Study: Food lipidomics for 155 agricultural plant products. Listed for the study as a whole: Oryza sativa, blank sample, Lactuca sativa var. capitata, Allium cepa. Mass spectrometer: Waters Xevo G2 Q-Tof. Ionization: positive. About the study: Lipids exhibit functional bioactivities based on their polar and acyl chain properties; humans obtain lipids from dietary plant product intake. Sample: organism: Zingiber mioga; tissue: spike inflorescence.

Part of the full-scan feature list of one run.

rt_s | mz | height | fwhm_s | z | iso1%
60 | 205.164 | 4.0e2 | 17 | - | -
62 | 432.277 | 2.2e3 | 14 | - | -
62 | 398.234 | 1.1e3 | 14 | - | -
62 | 288.203 | 5.4e2 | 16 | - | -
64 | 313.236 | 2.2e3 | 13 | - | -
64 | 355.191 | 1.8e3 | 8 | - | -
64 | 348.227 | 1.4e3 | 19 | - | -
64 | 391.259 | 1.2e3 | 8 | - | -
64 | 305.243 | 1.2e3 | 13 | - | -
64 | 414.299 | 1.1e3 | 15 | - | -
64 | 462.268 | 1.1e3 | 17 | - | -
64 | 447.272 | 6.0e2 | 15 | - | -
64 | 342.238 | 5.2e2 | 19 | - | -
66 | 239.182 | 1.8e3 | 11 | - | -
66 | 251.197 | 1.3e3 | 17 | - | -
66 | 392.274 | 8.8e2 | 11 | - | -
66 | 463.310 | 8.4e2 | 13 | - | -
66 | 147.121 | 5.9e2 | 13 | - | -
66 | 449.312 | 5.7e2 | 19 | - | -
66 | 433.273 | 5.6e2 | 23 | - | -
68 | 446.286 | 1.3e3 | 44 | - | -
68 | 370.237 | 1.2e3 | 19 | - | -
68 | 357.186 | 1.2e3 | 13 | - | -
68 | 251.201 | 9.0e2 | 27 | - | -
68 | 434.301 | 6.1e2 | 17 | - | -
68 | 161.136 | 5.5e2 | 9 | - | -
68 | 448.287 | 4.5e2 | 25 | - | -
68 | 193.158 | 3.3e2 | 23 | - | -
70 | 418.259 | 2.3e3 | 19 | 1 | 21
70 | 396.276 | 1.7e3 | 15 | - | -
70 | 328.228 | 1.1e3 | 29 | - | -
70 | 405.231 | 9.7e2 | 9 | - | -
70 | 343.223 | 9.5e2 | 17 | - | -
70 | 465.287 | 5.2e2 | 11 | - | -
72 | 119.086 | 1.7e3 | 19 | - | -
72 | 259.168 | 1.4e3 | 9 | - | -
72 | 316.227 | 1.3e3 | 15 | - | -
72 | 378.297 | 6.0e2 | 15 | - | -
72 | 209.185 | 4.4e2 | 15 | - | -
74 | 446.293 | 1.0e3 | 32 | - | -
74 | 179.105 | 5.3e2 | 13 | - | -
74 | 272.239 | 4.5e2 | 17 | - | -
74 | 155.976 | 4.1e2 | 36 | - | -
76 | 189.127 | 2.4e3 | 13 | - | -
76 | 316.274 | 1.8e3 | 13 | - | -
76 | 245.227 | 1.8e3 | 11 | - | -
76 | 145.102 | 1.7e3 | 13 | - | -
76 | 147.117 | 1.7e3 | 11 | - | -
76 | 231.140 | 1.6e3 | 17 | - | -
76 | 400.287 | 1.6e3 | 13 | - | -
76 | 361.220 | 1.5e3 | 17 | - | -
76 | 149.098 | 1.4e3 | 17 | - | -
76 | 291.232 | 1.4e3 | 19 | - | -
76 | 121.066 | 1.3e3 | 11 | - | -
76 | 149.026 | 1.3e3 | 8 | - | -
76 | 121.104 | 8.8e2 | 15 | - | -
76 | 123.082 | 7.8e2 | 19 | - | -
76 | 396.308 | 7.1e2 | 21 | - | -
76 | 131.049 | 7.0e2 | 8 | - | -
76 | 243.174 | 6.9e2 | 11 | - | -
76 | 157.101 | 5.6e2 | 17 | - | -
76 | 165.087 | 5.4e2 | 15 | - | -
76 | 416.302 | 4.4e2 | 19 | - | -
76 | 125.096 | 3.5e2 | 15 | - | -
76 | 165.165 | 3.3e2 | 15 | - | -
79 | 241.194 | 2.5e3 | 13 | - | -
79 | 159.117 | 2.3e3 | 13 | - | -
79 | 159.083 | 2.3e3 | 24 | - | -
79 | 161.134 | 2.2e3 | 11 | - | -
79 | 137.133 | 2.0e3 | 17 | - | -
79 | 201.127 | 2.0e3 | 11 | - | -
79 | 185.133 | 2.0e3 | 11 | - | -
79 | 133.102 | 1.9e3 | 17 | - | -
79 | 135.118 | 1.8e3 | 15 | - | -
79 | 213.130 | 1.8e3 | 13 | - | -
79 | 201.164 | 1.7e3 | 17 | - | -
79 | 187.147 | 1.7e3 | 13 | - | -
79 | 227.181 | 1.7e3 | 19 | - | -
79 | 175.112 | 1.6e3 | 19 | - | -
79 | 151.076 | 1.6e3 | 13 | - | -
79 | 135.081 | 1.6e3 | 15 | - | -
79 | 213.160 | 1.3e3 | 13 | - | -
79 | 200.114 | 1.3e3 | 9 | - | -
79 | 121.101 | 1.3e3 | 15 | - | -
79 | 149.021 | 1.3e3 | 11 | - | -
79 | 191.144 | 1.2e3 | 24 | - | -
79 | 137.061 | 1.0e3 | 15 | - | -
79 | 133.064 | 9.8e2 | 9 | - | -
79 | 209.130 | 9.7e2 | 15 | - | -
79 | 171.116 | 9.3e2 | 15 | - | -
79 | 169.102 | 8.2e2 | 13 | - | -
79 | 165.093 | 7.8e2 | 17 | - | -
79 | 123.044 | 5.3e2 | 13 | - | -
79 | 105.072 | 5.1e2 | 17 | - | -
79 | 157.106 | 3.5e2 | 21 | - | -
81 | 191.179 | 2.1e3 | 13 | - | -
81 | 183.115 | 1.5e3 | 15 | - | -
81 | 371.275 | 1.3e3 | 19 | - | -
81 | 231.211 | 1.2e3 | 13 | - | -
81 | 131.084 | 1.2e3 | 13 | - | -
81 | 149.095 | 8.9e2 | 15 | - | -
81 | 274.185 | 7.8e2 | 19 | - | -
81 | 203.144 | 7.8e2 | 15 | - | -
81 | 448.308 | 7.7e2 | 17 | - | -
81 | 107.086 | 7.2e2 | 24 | - | -
81 | 203.177 | 6.8e2 | 26 | - | -
81 | 449.304 | 5.5e2 | 30 | - | -
81 | 195.122 | 4.6e2 | 23 | - | -
83 | 371.269 | 1.2e3 | 30 | - | -
83 | 331.269 | 9.8e2 | 11 | - | -
83 | 379.251 | 5.7e2 | 30 | - | -
83 | 376.253 | 4.7e2 | 13 | - | -
85 | 342.245 | 8.1e2 | 13 | - | -
85 | 316.200 | 8.0e2 | 12 | - | -
85 | 382.297 | 6.8e2 | 15 | - | -
85 | 170.130 | 6.4e2 | 49 | - | -
85 | 334.208 | 6.3e2 | 17 | - | -
85 | 311.228 | 3.9e2 | 11 | - | -
85 | 462.331 | 3.9e2 | 15 | - | -
87 | 432.274 | 1.1e3 | 13 | - | -
87 | 296.230 | 7.7e2 | 15 | - | -
87 | 279.233 | 6.9e2 | 13 | - | -
87 | 419.300 | 6.6e2 | 15 | - | -
87 | 463.330 | 5.6e2 | 15 | - | -
87 | 329.209 | 5.3e2 | 23 | - | -
87 | 287.205 | 4.1e2 | 10 | - | -
89 | 370.240 | 1.4e3 | 21 | - | -
89 | 418.301 | 1.3e3 | 29 | - | -
89 | 375.254 | 7.1e2 | 23 | - | -
89 | 255.175 | 3.8e2 | 15 | - | -
89 | 269.209 | 3.3e2 | 19 | - | -
91 | 388.278 | 6.9e2 | 8 | - | -
91 | 669.480 | 6.4e2 | 13 | - | -
93 | 334.239 | 1.5e3 | 21 | - | -
93 | 314.210 | 9.8e2 | 11 | - | -
95 | 418.280 | 1.0e3 | 25 | - | -
95 | 402.262 | 9.2e2 | 9 | - | -
95 | 149.928 | 7.1e2 | 17 | - | -
95 | 371.247 | 5.3e2 | 21 | - | -
95 | 267.196 | 5.3e2 | 21 | - | -
95 | 171.147 | 4.8e2 | 15 | - | -
95 | 368.258 | 4.0e2 | 13 | - | -
95 | 420.317 | 3.6e2 | 13 | - | -
98 | 432.258 | 1.7e3 | 21 | - | -
98 | 418.293 | 1.6e3 | 13 | - | -
98 | 343.220 | 1.5e3 | 12 | - | -
98 | 471.348 | 1.2e3 | 9 | - | -
98 | 466.298 | 1.1e3 | 22 | - | -
98 | 451.312 | 8.0e2 | 15 | - | -
98 | 149.130 | 7.2e2 | 25 | - | -
98 | 269.202 | 5.6e2 | 32 | - | -
98 | 385.287 | 5.5e2 | 20 | - | -
98 | 268.194 | 5.1e2 | 14 | - | -
100 | 208.176 | 1.5e3 | 14 | - | -
100 | 297.185 | 8.7e2 | 23 | - | -
100 | 188.959 | 7.0e2 | 83 | - | -
100 | 267.188 | 5.9e2 | 18 | - | -
100 | 362.235 | 5.6e2 | 7 | - | -
100 | 417.303 | 5.0e2 | 22 | - | -
102 | 403.297 | 9.0e2 | 26 | - | -
102 | 287.199 | 6.0e2 | 12 | - | -
104 | 387.274 | 1.2e3 | 8 | - | -
104 | 370.271 | 1.2e3 | 12 | - | -
104 | 384.292 | 7.1e2 | 14 | - | -
104 | 272.239 | 5.4e2 | 19 | - | -
104 | 407.277 | 3.8e2 | 18 | - | -
106 | 342.240 | 6.3e2 | 10 | - | -
106 | 391.277 | 3.7e2 | 21 | - | -
107 | 389.279 | 1.5e3 | 27 | - | -
107 | 435.322 | 7.4e2 | 10 | - | -
107 | 171.153 | 7.0e2 | 17 | - | -
107 | 416.272 | 6.0e2 | 15 | - | -
107 | 199.170 | 5.9e2 | 21 | - | -
107 | 468.304 | 5.5e2 | 8 | - | -
107 | 398.307 | 5.3e2 | 15 | - | -
107 | 666.484 | 5.2e2 | 13 | - | -
107 | 149.024 | 4.5e2 | 37 | - | -
110 | 282.220 | 1.4e3 | 23 | - | -
110 | 534.361 | 6.8e2 | 15 | - | -
110 | 364.246 | 6.5e2 | 10 | - | -
110 | 275.196 | 4.3e2 | 15 | - | -
110 | 551.351 | 3.4e2 | 11 | - | -
112 | 449.337 | 1.9e3 | 11 | - | -
112 | 340.219 | 1.9e3 | 11 | - | -
112 | 414.250 | 1.5e3 | 21 | - | -
112 | 149.932 | 1.1e3 | 33 | - | -
112 | 347.226 | 7.5e2 | 12 | - | -
112 | 191.177 | 6.4e2 | 11 | - | -
112 | 385.261 | 6.2e2 | 7 | - | -
112 | 169.127 | 4.5e2 | 11 | - | -
114 | 338.211 | 1.6e3 | 15 | - | -
114 | 430.300 | 1.1e3 | 10 | - | -
114 | 463.349 | 7.5e2 | 7 | - | -
114 | 336.248 | 7.5e2 | 17 | - | -
114 | 453.333 | 4.8e2 | 23 | - | -
115 | 446.327 | 1.9e3 | 15 | 1 | 26
115 | 668.473 | 1.8e3 | 30 | - | -
115 | 370.276 | 1.1e3 | 11 | - | -
115 | 384.286 | 9.6e2 | 15 | - | -
115 | 382.275 | 8.7e2 | 15 | - | -
115 | 454.283 | 7.6e2 | 13 | - | -
115 | 376.257 | 4.2e2 | 24 | - | -
117 | 282.223 | 1.9e3 | 13 | - | -
117 | 490.364 | 1.4e3 | 19 | - | -
117 | 454.292 | 9.5e2 | 24 | - | -
117 | 190.165 | 7.3e2 | 11 | - | -
117 | 318.250 | 4.2e2 | 16 | - | -
117 | 241.197 | 4.1e2 | 19 | - | -
119 | 353.266 | 2.1e3 | 8 | - | -
119 | 317.216 | 9.1e2 | 18 | - | -
119 | 171.149 | 8.7e2 | 47 | - | -
119 | 534.376 | 6.6e2 | 11 | - | -
119 | 477.364 | 3.4e2 | 13 | - | -
121 | 462.261 | 1.3e3 | 8 | - | -
121 | 407.273 | 4.0e2 | 15 | - | -
121 | 219.177 | 3.8e2 | 10 | - | -
121 | 345.246 | 3.3e2 | 13 | - | -
123 | 215.180 | 1.9e3 | 21 | - | -
123 | 179.175 | 7.6e2 | 16 | - | -
123 | 548.364 | 6.4e2 | 19 | - | -
123 | 469.291 | 4.7e2 | 28 | - | -
123 | 686.460 | 3.9e2 | 17 | - | -
125 | 344.259 | 2.3e3 | 19 | - | -
125 | 396.287 | 1.7e3 | 10 | - | -
125 | 304.234 | 1.5e3 | 10 | - | -
125 | 256.217 | 8.5e2 | 5 | - | -
125 | 318.246 | 7.5e2 | 30 | - | -
125 | 190.954 | 7.3e2 | 15 | - | -
125 | 229.195 | 4.7e2 | 14 | - | -
125 | 704.450 | 4.4e2 | 16 | - | -
127 | 638.484 | 6.9e2 | 9 | - | -
127 | 430.266 | 6.2e2 | 10 | - | -
127 | 345.283 | 4.2e2 | 24 | - | -
127 | 600.438 | 3.9e2 | 21 | - | -
127 | 674.460 | 3.4e2 | 15 | - | -
129 | 510.350 | 1.5e3 | 8 | - | -
129 | 191.179 | 8.9e2 | 9 | - | -
129 | 429.277 | 8.5e2 | 17 | - | -
129 | 149.132 | 4.2e2 | 31 | - | -
131 | 328.264 | 1.2e3 | 18 | - | -
131 | 662.458 | 9.1e2 | 18 | - | -
131 | 317.202 | 6.3e2 | 11 | - | -
131 | 618.445 | 4.2e2 | 16 | - | -
131 | 422.268 | 4.2e2 | 14 | - | -
131 | 336.254 | 4.1e2 | 15 | - | -
131 | 664.493 | 3.4e2 | 8 | - | -
133 | 293.202 | 3.9e2 | 17 | - | -
134 | 372.248 | 8.9e2 | 9 | - | -
134 | 170.128 | 7.2e2 | 11 | - | -
134 | 315.200 | 5.4e2 | 7 | - | -
134 | 695.475 | 3.9e2 | 14 | - | -
136 | 694.486 | 1.0e3 | 9 | - | -
136 | 839.495 | 9.5e2 | 7 | - | -
136 | 713.518 | 7.2e2 | 9 | - | -
136 | 692.512 | 7.1e2 | 15 | - | -
136 | 219.172 | 6.5e2 | 17 | - | -
136 | 188.959 | 6.2e2 | 5 | - | -
136 | 664.456 | 4.7e2 | 11 | - | -
136 | 330.256 | 3.9e2 | 15 | - | -
138 | 275.228 | 6.8e2 | 16 | - | -
138 | 229.197 | 5.0e2 | 12 | - | -
138 | 123.116 | 4.3e2 | 24 | - | -
138 | 650.465 | 4.3e2 | 11 | - | -
140 | 234.197 | 1.1e3 | 32 | - | -
140 | 217.192 | 1.0e3 | 9 | - | -
140 | 702.475 | 1.0e3 | 14 | - | -
140 | 588.423 | 9.7e2 | 13 | - | -
140 | 458.345 | 9.0e2 | 11 | - | -
140 | 474.347 | 8.5e2 | 7 | - | -
140 | 430.273 | 6.9e2 | 9 | - | -
140 | 217.157 | 5.7e2 | 12 | - | -
140 | 385.298 | 4.1e2 | 15 | - | -
140 | 700.465 | 3.9e2 | 22 | - | -
140 | 370.268 | 3.7e2 | 11 | - | -
142 | 396.290 | 2.4e3 | 13 | - | -
142 | 295.228 | 2.1e3 | 11 | - | -
142 | 460.342 | 1.9e3 | 8 | - | -
142 | 431.325 | 1.7e3 | 6 | - | -
142 | 360.286 | 1.5e3 | 9 | - | -
142 | 317.209 | 1.3e3 | 16 | - | -
142 | 417.317 | 1.2e3 | 7 | - | -
142 | 504.377 | 1.1e3 | 9 | - | -
142 | 760.569 | 8.1e2 | 20 | - | -
142 | 190.171 | 6.2e2 | 10 | - | -
142 | 445.345 | 6.1e2 | 18 | - | -
142 | 744.564 | 4.9e2 | 21 | - | -
142 | 265.188 | 4.1e2 | 13 | - | -
142 | 820.621 | 4.0e2 | 19 | - | -
142 | 547.398 | 3.8e2 | 17 | - | -
143 | 648.475 | 1.9e3 | 10 | - | -
143 | 441.336 | 1.7e3 | 12 | - | -
143 | 320.232 | 9.4e2 | 24 | - | -
143 | 588.432 | 8.7e2 | 13 | - | -
143 | 768.542 | 8.6e2 | 8 | - | -
143 | 670.477 | 8.4e2 | 13 | - | -
143 | 147.931 | 7.9e2 | 56 | - | -
143 | 469.332 | 7.5e2 | 11 | - | -
143 | 667.467 | 6.5e2 | 14 | - | -
143 | 277.216 | 6.2e2 | 11 | - | -
143 | 269.196 | 5.7e2 | 24 | - | -
143 | 149.026 | 5.5e2 | 20 | - | -
143 | 705.450 | 4.6e2 | 13 | - | -
145 | 352.261 | 1.4e3 | 36 | - | -
145 | 688.470 | 1.2e3 | 9 | - | -
145 | 758.562 | 9.9e2 | 10 | - | -
145 | 384.287 | 9.6e2 | 16 | - | -
145 | 590.420 | 6.1e2 | 13 | - | -
145 | 235.173 | 5.1e2 | 14 | - | -
145 | 135.118 | 4.2e2 | 8 | - | -
145 | 681.480 | 3.7e2 | 16 | - | -
147 | 651.429 | 1.4e3 | 9 | - | -
147 | 633.441 | 9.0e2 | 13 | - | -
147 | 704.476 | 7.3e2 | 20 | 1 | 67
147 | 649.456 | 6.7e2 | 18 | - | -
147 | 719.466 | 5.1e2 | 11 | - | -
147 | 656.447 | 4.6e2 | 10 | - | -
147 | 711.488 | 4.6e2 | 9 | - | -
147 | 444.302 | 4.0e2 | 10 | - | -
147 | 231.179 | 4.0e2 | 13 | - | -
147 | 718.469 | 3.5e2 | 16 | - | -
148 | 618.448 | 2.2e3 | 5 | - | -
148 | 293.211 | 1.6e3 | 16 | - | -
148 | 333.204 | 9.7e2 | 12 | - | -
148 | 249.182 | 5.8e2 | 5 | - | -
148 | 672.470 | 5.6e2 | 11 | - | -
148 | 647.465 | 5.5e2 | 6 | - | -
148 | 716.537 | 4.4e2 | 6 | - | -
149 | 331.285 | 2.0e3 | 4 | - | -
149 | 679.457 | 1.8e3 | 10 | - | -
149 | 714.481 | 1.0e3 | 10 | - | -
149 | 646.446 | 8.5e2 | 8 | - | -
149 | 462.294 | 8.3e2 | 7 | - | -
149 | 388.251 | 7.7e2 | 11 | - | -
149 | 658.444 | 7.1e2 | 8 | - | -
149 | 691.477 | 6.6e2 | 17 | - | -
149 | 442.337 | 5.2e2 | 13 | - | -
149 | 633.411 | 3.4e2 | 17 | - | -
150 | 599.395 | 1.2e3 | 4 | - | -
150 | 603.424 | 9.5e2 | 9 | - | -
150 | 635.425 | 8.5e2 | 12 | - | -
150 | 598.398 | 5.9e2 | 6 | - | -
150 | 691.437 | 5.5e2 | 17 | - | -
150 | 358.231 | 5.1e2 | 5 | - | -
150 | 723.497 | 3.6e2 | 6 | - | -
150 | 814.533 | 3.5e2 | 9 | - | -
152 | 477.370 | 2.0e3 | 3 | - | -
152 | 399.253 | 1.0e3 | 6 | - | -
152 | 664.463 | 8.4e2 | 9 | - | -
152 | 376.261 | 7.7e2 | 12 | - | -
152 | 637.448 | 7.1e2 | 19 | - | -
152 | 734.493 | 6.2e2 | 10 | - | -
152 | 671.479 | 6.2e2 | 12 | - | -
152 | 654.482 | 5.0e2 | 27 | - | -
152 | 650.495 | 4.6e2 | 11 | - | -
152 | 271.203 | 3.9e2 | 7 | - | -
152 | 398.303 | 1.1e3 | 18 | - | -
152 | 620.442 | 9.7e2 | 8 | - | -
152 | 376.254 | 9.3e2 | 6 | - | -
152 | 674.472 | 9.2e2 | 9 | - | -
152 | 270.278 | 7.9e2 | 4 | - | -
152 | 344.264 | 6.1e2 | 7 | - | -
152 | 201.163 | 6.0e2 | 5 | - | -
152 | 659.446 | 5.3e2 | 6 | - | -
152 | 111.092 | 4.5e2 | 37 | - | -
152 | 591.438 | 3.9e2 | 9 | - | -
152 | 746.504 | 3.9e2 | 6 | - | -
152 | 275.241 | 3.5e2 | 17 | - | -
153 | 431.327 | 1.8e3 | 6 | - | -
153 | 352.267 | 1.1e3 | 6 | - | -
153 | 622.461 | 1.1e3 | 6 | - | -
153 | 518.383 | 9.6e2 | 6 | - | -
153 | 714.526 | 7.5e2 | 9 | - | -
153 | 519.394 | 7.4e2 | 6 | - | -
153 | 432.318 | 7.4e2 | 7 | - | -
153 | 547.414 | 6.5e2 | 4 | - | -
153 | 726.555 | 5.9e2 | 8 | - | -
153 | 190.168 | 5.7e2 | 10 | - | -
153 | 190.960 | 4.7e2 | 10 | - | -
153 | 471.301 | 4.0e2 | 7 | - | -
153 | 774.602 | 9.0e2 | 9 | - | -
153 | 119.084 | 6.5e2 | 6 | - | -
153 | 660.445 | 4.7e2 | 6 | - | -
153 | 191.179 | 4.5e2 | 9 | - | -
153 | 533.397 | 4.1e2 | 5 | - | -
154 | 396.291 | 1.6e3 | 7 | 1 | 36
154 | 215.181 | 8.9e2 | 12 | - | -
154 | 694.408 | 8.1e2 | 13 | - | -
154 | 219.174 | 7.5e2 | 9 | - | -
154 | 658.435 | 7.0e2 | 7 | - | -
154 | 772.588 | 5.1e2 | 7 | - | -
155 | 613.438 | 1.2e3 | 16 | - | -
155 | 599.415 | 1.0e3 | 29 | - | -
155 | 729.478 | 8.0e2 | 3 | - | -
155 | 728.575 | 7.7e2 | 18 | - | -
155 | 788.624 | 7.3e2 | 12 | - | -
155 | 760.592 | 7.2e2 | 7 | - | -
155 | 780.511 | 6.6e2 | 16 | - | -
155 | 717.481 | 6.4e2 | 7 | - | -
155 | 704.443 | 4.9e2 | 7 | - | -
156 | 693.428 | 1.8e3 | 7 | - | -
